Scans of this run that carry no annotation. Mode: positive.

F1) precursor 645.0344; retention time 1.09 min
**major, 25-100%** 136.003, 145.059, 147.183, 317.065, 378.069, 391.056, 399.050, 423.320, 439.085, 454.995, 457.186, 460.924, 461.973, 462.147, 483.992, 514.857, 544.837, 552.119, 567.261, 583.010, 610.995, 624.674, 627.095, 632.778, 640.728

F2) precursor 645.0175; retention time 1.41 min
**major, 25-100%** 255.061, 290.018, 312.941, 348.900, 360.100, 388.034, 397.824, 404.770, 413.111, 433.362, 533.425, 540.778, 554.881, 575.590, 601.999, 603.000, 643.238, 645.015
**moderate, 5-25%** 285.002, 463.934, 473.041, 622.021

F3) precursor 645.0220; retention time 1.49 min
**major, 25-100%** 274.890, 292.885, 347.049, 432.897, 442.947, 463.084, 525.022, 546.345, 564.105, 581.734, 585.898, 606.995, 624.881, 635.931, 645.013

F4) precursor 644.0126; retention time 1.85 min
**major, 25-100%** 644.013
**moderate, 5-25%** 142.939, 247.926, 282.889, 297.086, 300.849, 354.018, 371.028, 400.980, 414.194, 423.916, 444.475, 469.088, 516.046, 530.363, 544.784, 547.812, 549.086, 582.981, 585.890, 594.910, 597.086, 599.942, 600.357, 603.038, 625.227, 635.971, 641.016, 641.494

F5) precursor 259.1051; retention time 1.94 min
**major, 25-100%** 241.097, 259.108
**moderate, 5-25%** 118.063, 131.010, 132.048, 145.078, 166.983, 173.035, 185.080, 200.080, 202.998, 218.063, 242.057, 242.105
**minor, 0-5%** 134.958, 184.091, 189.033, 195.078, 213.105, 224.963, 234.957, 243.132, 243.902, 247.914

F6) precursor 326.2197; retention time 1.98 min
**major, 25-100%** 326.216
**moderate, 5-25%** 109.101, 119.017, 125.074, 138.085, 161.067, 175.082, 182.094, 187.133, 204.090, 205.016, 219.057, 225.099, 225.124, 236.013, 246.046, 251.016, 257.142, 263.004, 266.145, 285.282, 286.925, 294.007, 294.109, 306.137, 308.060, 310.060, 310.106, 312.063, 316.051, 319.336, 324.118, 324.184, 324.206

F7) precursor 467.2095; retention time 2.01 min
**major, 25-100%** 467.215
**moderate, 5-25%** 141.073, 145.044, 153.067, 154.986, 173.110, 184.112, 189.102, 213.018, 219.154, 223.054, 223.111, 223.140, 265.150, 266.130, 270.131, 299.039, 305.162, 322.045, 350.948, 359.047, 395.142, 407.242, 412.464, 424.208, 432.250, 464.132, 464.224, 464.989
**minor, 0-5%** 134.041, 142.082, 172.067, 348.932, 386.159, 437.142, 452.130

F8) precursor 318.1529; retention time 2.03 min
**major, 25-100%** 318.152
**moderate, 5-25%** 117.995, 155.074, 172.037, 189.111, 199.188, 213.106, 219.033, 228.178, 255.149, 270.961, 274.957, 289.006, 315.885, 316.169, 316.201

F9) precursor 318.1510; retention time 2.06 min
**major, 25-100%** 318.150
**moderate, 5-25%** 81.016, 105.071, 117.072, 126.056, 130.099, 168.048, 175.106, 183.062, 204.089, 210.138, 216.124, 217.129, 223.131, 255.126, 256.153, 260.098, 263.146, 268.956, 270.103, 270.135, 273.093, 299.049, 299.257, 305.058, 316.182, 316.225

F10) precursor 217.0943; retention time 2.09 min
**major, 25-100%** 94.065, 110.970, 120.044, 126.076, 182.913, 199.085, 199.110, 200.097, 206.077, 215.074

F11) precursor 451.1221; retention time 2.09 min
**major, 25-100%** 451.122
**moderate, 5-25%** 125.910, 141.928, 142.940, 147.106, 210.053, 211.096, 223.921, 231.067, 266.128, 269.088, 316.972, 321.123, 325.048, 332.175, 352.966, 368.075, 371.149, 385.142, 387.096, 424.200, 433.173, 435.139, 449.204
**minor, 0-5%** 133.084

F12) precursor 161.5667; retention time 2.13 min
**major, 25-100%** 126.045, 139.053, 148.057
**moderate, 5-25%** 115.054, 138.042, 142.999, 153.957

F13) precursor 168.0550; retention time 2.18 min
**major, 25-100%** 168.056
**moderate, 5-25%** 84.963, 100.029, 126.044, 128.040, 136.953, 139.053, 143.998, 144.962, 145.058, 148.057, 149.065, 150.088, 155.043, 162.105
**minor, 0-5%** 125.987, 132.981

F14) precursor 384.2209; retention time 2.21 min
**major, 25-100%** 384.222
**moderate, 5-25%** 86.096, 122.022, 132.101, 163.101, 184.044, 207.055, 208.092, 210.085, 235.093, 245.103, 249.972, 251.090, 256.144, 267.138, 269.000, 271.937, 274.095, 282.979, 298.986, 315.153, 317.184, 324.211, 355.069, 368.677, 382.118, 382.195

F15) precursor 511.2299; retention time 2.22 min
**major, 25-100%** 124.073, 166.068, 176.068, 177.051, 196.108, 225.009, 274.923, 319.029, 327.099, 349.011, 349.182, 350.176, 398.685, 401.862, 415.058, 425.069, 449.251, 452.252, 477.116, 494.248, 508.234, 509.174, 509.226, 509.269
**moderate, 5-25%** 253.152, 256.908, 267.087, 269.076, 270.977, 299.094, 330.761, 338.189, 384.081, 413.229, 435.152, 437.196

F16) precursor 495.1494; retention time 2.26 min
**major, 25-100%** 495.149
**moderate, 5-25%** 375.199, 428.750
**minor, 0-5%** 177.129, 195.059, 197.079, 206.038, 214.073, 239.085, 244.946, 273.031, 288.096, 289.124, 293.155, 299.207, 328.074, 334.166, 341.197, 356.983, 366.170, 371.060, 372.297, 377.037, 379.163, 400.983, 409.975, 413.171, 426.999, 431.968, 441.136, 467.061, 478.205, 479.212, 492.208, 493.128, 493.226

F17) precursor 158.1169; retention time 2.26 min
**major, 25-100%** 158.114
**moderate, 5-25%** 106.992, 115.961, 116.972, 124.999, 140.097, 142.986, 143.072, 146.964

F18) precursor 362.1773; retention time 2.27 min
**major, 25-100%** 362.180
**moderate, 5-25%** 101.063, 120.081, 137.070, 147.082, 159.113, 179.042, 183.110, 184.996, 197.123, 199.107, 200.130, 219.124, 241.062, 258.155, 271.064, 284.069, 288.109, 298.049, 299.116, 301.067, 301.119, 303.138, 311.103, 312.105, 313.100, 321.122, 328.178, 339.226, 344.209, 345.164, 346.075, 346.148
**minor, 0-5%** 190.069, 213.071, 261.122

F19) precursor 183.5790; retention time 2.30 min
**major, 25-100%** 139.052, 161.065, 163.026
**moderate, 5-25%** 82.987, 97.967, 100.992, 114.034, 117.037, 119.002, 126.041, 131.878, 134.032, 141.966, 143.004, 148.055, 162.062, 171.031, 174.073, 179.019, 181.041, 182.069
**minor, 0-5%** 113.961, 118.974, 133.955, 145.012, 177.977

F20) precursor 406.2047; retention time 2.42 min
**major, 25-100%** 406.205
**moderate, 5-25%** 83.084, 107.084, 119.087, 128.039, 165.015, 178.891, 183.992, 207.052, 208.948, 285.954, 295.044, 307.173, 330.048, 337.199, 374.016, 380.050, 387.946
**minor, 0-5%** 155.974, 163.004, 234.022, 248.147, 266.064, 294.096, 307.113, 357.230

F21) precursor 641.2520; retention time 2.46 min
**major, 25-100%** 133.085, 371.227
**moderate, 5-25%** 89.060, 156.010, 177.114, 271.032, 372.230
**minor, 0-5%** 153.056, 195.125, 221.142, 222.141, 265.160, 273.031, 283.172, 317.096, 327.208, 353.220, 371.163, 373.239

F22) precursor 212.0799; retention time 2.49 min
**major, 25-100%** 183.076, 212.080
**moderate, 5-25%** 126.044, 139.051, 148.057, 158.015, 159.050, 161.065, 163.029, 168.056, 195.123
**minor, 0-5%** 79.020, 113.022, 124.990, 133.007, 133.087, 146.043, 152.054, 153.066, 154.073, 174.077, 178.069, 181.040, 187.938, 205.019, 207.054, 208.050

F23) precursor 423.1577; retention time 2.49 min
**major, 25-100%** 363.162, 421.167, 423.159
**minor, 0-5%** 207.051, 233.073, 291.113, 305.161, 306.168, 321.123, 364.165, 365.145

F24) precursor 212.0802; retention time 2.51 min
**major, 25-100%** 183.078, 212.080
**moderate, 5-25%** 97.990, 139.031, 139.054, 148.055, 161.063, 174.072, 179.022, 195.132
**minor, 0-5%** 159.052, 163.088, 177.094, 182.030

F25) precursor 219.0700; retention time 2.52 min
**major, 25-100%** 161.063, 219.071
**moderate, 5-25%** 84.084, 126.044, 139.050, 142.038, 146.043, 148.055, 164.030, 168.049, 175.034, 177.866, 181.065, 190.067, 203.179, 217.107

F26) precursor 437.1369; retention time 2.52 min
**major, 25-100%** 437.135
**moderate, 5-25%** 141.086, 163.028, 164.071, 174.150, 177.066, 177.166, 180.072, 180.992, 217.083, 221.066, 233.071, 243.046, 251.064, 259.883, 266.168, 282.883, 288.167, 298.000, 307.152, 327.195, 341.129, 357.042, 360.050, 369.187, 379.135, 394.009, 395.799, 402.140, 406.153, 414.121, 415.073, 424.873, 435.183, 435.224, 435.269

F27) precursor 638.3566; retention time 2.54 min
**major, 25-100%** 459.278, 638.364
**moderate, 5-25%** 87.039, 89.058, 133.086, 177.105, 186.079, 204.084, 226.058, 255.099, 402.163, 415.257, 441.254, 460.288, 525.296, 531.499, 618.335, 619.250, 635.313
**minor, 0-5%** 117.066, 123.995, 130.066, 131.073, 265.124, 291.127, 327.213, 373.034, 452.471, 464.114, 477.318, 481.284, 482.272, 500.068, 520.012, 585.212, 613.697

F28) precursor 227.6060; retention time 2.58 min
**major, 25-100%** 161.064, 183.076, 205.092, 207.052
**moderate, 5-25%** 139.047, 145.016, 148.058, 161.010, 163.028, 174.074, 181.038, 184.082, 189.042, 205.039, 206.089, 208.058, 225.061
**minor, 0-5%** 89.061, 91.023, 100.987, 110.102, 116.030, 117.042, 122.100, 125.004, 126.042, 135.048, 137.873, 141.053, 142.061, 149.025, 160.060, 180.111, 180.799, 196.084, 209.991

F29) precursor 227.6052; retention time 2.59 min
**major, 25-100%** 161.064, 183.078, 205.091, 207.053
**moderate, 5-25%** 126.048, 139.052, 143.001, 145.015, 163.028, 174.074, 181.038, 189.045, 196.084, 205.037, 208.058, 225.063
**minor, 0-5%** 105.071, 121.103, 124.993, 131.966, 135.047, 141.067, 144.978, 148.056, 160.054, 161.010, 179.019, 185.134, 186.004, 187.006, 191.143, 204.963, 206.102, 217.069

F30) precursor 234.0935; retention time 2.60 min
**major, 25-100%** 234.093
**moderate, 5-25%** 139.049, 148.057, 161.064, 163.028, 181.035, 183.077, 205.091, 207.053, 212.079
**minor, 0-5%** 91.053, 117.034, 130.044, 131.082, 138.031, 140.054, 145.015, 146.044, 155.043, 168.949, 171.032, 174.070, 176.004, 177.043, 181.067, 189.044, 190.073, 199.143, 203.079, 205.019, 208.059, 213.075, 221.009, 223.024, 223.053, 225.085

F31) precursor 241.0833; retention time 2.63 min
**major, 25-100%** 146.041, 190.066, 241.084
**moderate, 5-25%** 131.055, 133.014, 135.975, 145.020, 147.036, 159.047, 160.108, 165.124, 168.055, 181.065, 187.082, 188.037, 195.054, 200.039, 203.075, 212.021, 218.077, 219.087

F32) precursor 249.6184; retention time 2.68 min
**major, 25-100%** 161.065, 183.077, 205.092, 207.053, 227.104, 233.067
**moderate, 5-25%** 139.051, 145.017, 146.070, 152.063, 163.026, 181.037, 189.043, 218.104
**minor, 0-5%** 89.060, 126.040, 142.998, 174.071, 187.029, 196.088, 225.064, 231.047

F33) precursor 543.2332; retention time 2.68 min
**major, 25-100%** 497.226
**moderate, 5-25%** 207.057, 233.072, 251.076, 277.094, 303.109, 409.182, 481.259, 482.265, 498.229, 523.271, 541.282, 543.234
**minor, 0-5%** 124.040, 163.030, 176.041, 197.078, 218.119, 227.105, 249.116, 255.074, 259.083, 271.097, 303.145, 361.186, 365.154, 439.291, 449.008, 453.195, 463.109, 493.651, 499.229, 500.201, 501.237, 540.258, 541.226

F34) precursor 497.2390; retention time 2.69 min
**major, 25-100%** 495.241, 497.235
**moderate, 5-25%** 437.235
**minor, 0-5%** 438.240

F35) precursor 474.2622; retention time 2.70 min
**major, 25-100%** 89.060, 133.086, 459.280
**moderate, 5-25%** 177.112, 221.137, 460.283
**minor, 0-5%** 87.044, 90.063, 103.039, 107.069, 131.071, 134.089, 147.065, 175.096, 178.116, 235.117, 265.164, 283.175, 309.192, 327.203, 353.216, 371.227, 415.253

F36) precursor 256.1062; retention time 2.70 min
**major, 25-100%** 256.107
**moderate, 5-25%** 131.005, 133.019, 139.055, 146.042, 148.058, 152.056, 159.047, 161.063, 162.063, 168.057, 183.073, 205.087, 207.054, 227.100
**minor, 0-5%** 120.027, 132.961, 136.041, 160.032, 160.993, 165.053, 177.041, 181.065, 182.060, 190.067, 191.035, 191.071, 196.086, 203.074, 212.086, 222.069, 226.087, 233.047, 235.095, 247.105, 254.064

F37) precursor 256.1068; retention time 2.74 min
**major, 25-100%** 256.108
**moderate, 5-25%** 84.042, 131.088, 145.022, 146.045, 147.052, 149.023, 155.046, 159.049, 161.063, 177.036, 181.064, 183.078, 189.033, 197.113, 205.015, 205.092, 207.048, 213.921, 225.091, 227.103, 228.106, 231.034, 234.089, 235.095, 239.265, 240.061, 251.084
**minor, 0-5%** 160.085

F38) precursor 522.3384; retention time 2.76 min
**major, 25-100%** 89.060, 133.086, 503.307, 520.333
**moderate, 5-25%** 177.111, 221.138, 504.310, 522.337
**minor, 0-5%** 87.045, 90.063, 131.070, 134.089, 175.096, 178.113, 265.164, 283.176, 309.189, 327.200, 353.219, 371.227, 397.243, 415.254, 459.279, 505.311

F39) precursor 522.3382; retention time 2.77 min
**major, 25-100%** 89.060, 133.086, 503.306, 520.333
**moderate, 5-25%** 177.112, 221.138, 504.309, 505.311
**minor, 0-5%** 87.044, 90.063, 131.070, 134.089, 175.096, 178.115, 265.164, 271.130, 283.174, 309.190, 327.202, 353.216, 371.225, 397.243, 415.253, 459.280, 522.339

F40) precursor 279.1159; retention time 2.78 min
**major, 25-100%** 147.037, 178.999, 182.055, 279.116
**moderate, 5-25%** 86.095, 112.016, 116.965, 117.051, 118.067, 120.075, 125.027, 129.071, 129.976, 134.971, 146.040, 160.054, 161.045, 163.025, 165.073, 176.985, 181.021, 183.059, 199.085, 204.073, 205.016, 221.127, 230.959, 231.033, 235.088, 245.099, 249.042, 251.043, 260.196, 263.055, 275.051, 277.075

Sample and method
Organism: Homo sapiens
Mass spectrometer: maXis
Preparation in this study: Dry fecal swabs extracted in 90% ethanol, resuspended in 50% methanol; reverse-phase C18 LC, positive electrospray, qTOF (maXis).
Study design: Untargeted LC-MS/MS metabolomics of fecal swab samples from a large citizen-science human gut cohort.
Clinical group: unhealthy (not otherwise specified)
Material: feces
Extract: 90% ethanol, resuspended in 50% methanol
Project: AmericanGut3K dataset
Keywords: Fecal
Accession: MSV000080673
